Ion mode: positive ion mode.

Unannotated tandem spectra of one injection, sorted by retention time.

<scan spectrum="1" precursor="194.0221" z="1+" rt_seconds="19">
<mz>58.0656 62.9822 76.0759 80.9480 82.9450 89.0598 118.0863 119.0898 135.0029 136.0064 165.0073 174.9980 175.1527 194.0224</mz>
<int>17 19 43 40 38 11 1000 96 471 45 13 22 35 262</int>
</scan>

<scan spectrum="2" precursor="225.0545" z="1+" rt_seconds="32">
<mz>56.9653 104.9924 113.9636 155.9746 158.0489 176.0595 177.9561 178.0977 179.0227 179.1181 194.0704 200.9721 202.0385 220.0494</mz>
<int>135 42 113 158 336 1000 88 47 106 45 127 43 566 639</int>
</scan>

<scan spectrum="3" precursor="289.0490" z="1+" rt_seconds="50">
<mz>56.9652 84.9597 90.9767 174.0224 192.0333 206.0491 215.0489 217.0651 235.0754 237.9085 243.0431 261.0545 262.0582 279.0650</mz>
<int>80 80 49 64 143 34 65 207 102 37 77 1000 48 411</int>
</scan>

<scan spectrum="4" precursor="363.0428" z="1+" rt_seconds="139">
<mz>84.9598 180.0443 198.0549 208.0393 226.0506 271.0861 278.0111 289.0964 317.0374 335.0479 344.0548 353.0592 354.0618 363.0432</mz>
<int>60 80 54 261 143 41 37 16 66 347 18 1000 80 490</int>
</scan>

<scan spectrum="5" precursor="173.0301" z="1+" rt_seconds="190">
<mz>86.0964 89.9399 99.0033 107.9503 109.1012 122.0192 125.9608 130.0393 130.9663 131.9297 132.0036 148.9771 149.9404 150.0142</mz>
<int>23 26 93 35 108 612 48 35 74 21 180 196 49 1000</int>
</scan>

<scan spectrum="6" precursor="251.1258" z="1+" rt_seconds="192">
<mz>59.0497 80.9480 84.9601 124.9527 135.0803 168.9785 191.1067 193.0863 200.9181 210.9497 229.0741 232.9273 233.1530 251.1250</mz>
<int>150 76 100 88 137 79 74 88 70 139 112 138 68 1000</int>
</scan>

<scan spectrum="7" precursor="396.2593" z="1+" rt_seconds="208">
<mz>64.9969 113.0597 279.0520 329.0269</mz>
<int>42 1000 101 187</int>
</scan>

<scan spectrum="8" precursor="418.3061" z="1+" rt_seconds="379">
<mz>90.0550 114.0662 132.0767 133.0808 418.3064</mz>
<int>259 36 1000 19 207</int>
</scan>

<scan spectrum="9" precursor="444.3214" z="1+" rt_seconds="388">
<mz>90.0549 114.0663 132.0767 444.3216</mz>
<int>279 37 1000 206</int>
</scan>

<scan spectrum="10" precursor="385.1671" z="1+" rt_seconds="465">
<mz>140.9846 143.0002 155.0002 157.0164 167.0002 169.0158 170.9952 174.9904 183.0314 186.9903 189.0058 205.0146 209.0105 211.0263</mz>
<int>521 239 297 198 302 328 198 399 200 259 1000 205 241 302</int>
</scan>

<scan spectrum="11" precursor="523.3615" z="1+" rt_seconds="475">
<mz>86.0967 104.1070 184.0734 311.7283 523.3606</mz>
<int>33 114 175 5 1000</int>
</scan>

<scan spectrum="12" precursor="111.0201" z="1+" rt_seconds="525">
<mz>57.9352 77.9991 78.9990 87.0041 88.0043 89.0020 96.0094 97.0096 98.0072 106.0149</mz>
<int>13 16 18 369 1000 153 55 795 122 48</int>
</scan>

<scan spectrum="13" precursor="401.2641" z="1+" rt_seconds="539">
<mz>79.0956 184.0735 264.2679 329.2422 401.2642</mz>
<int>32 162 57 562 1000</int>
</scan>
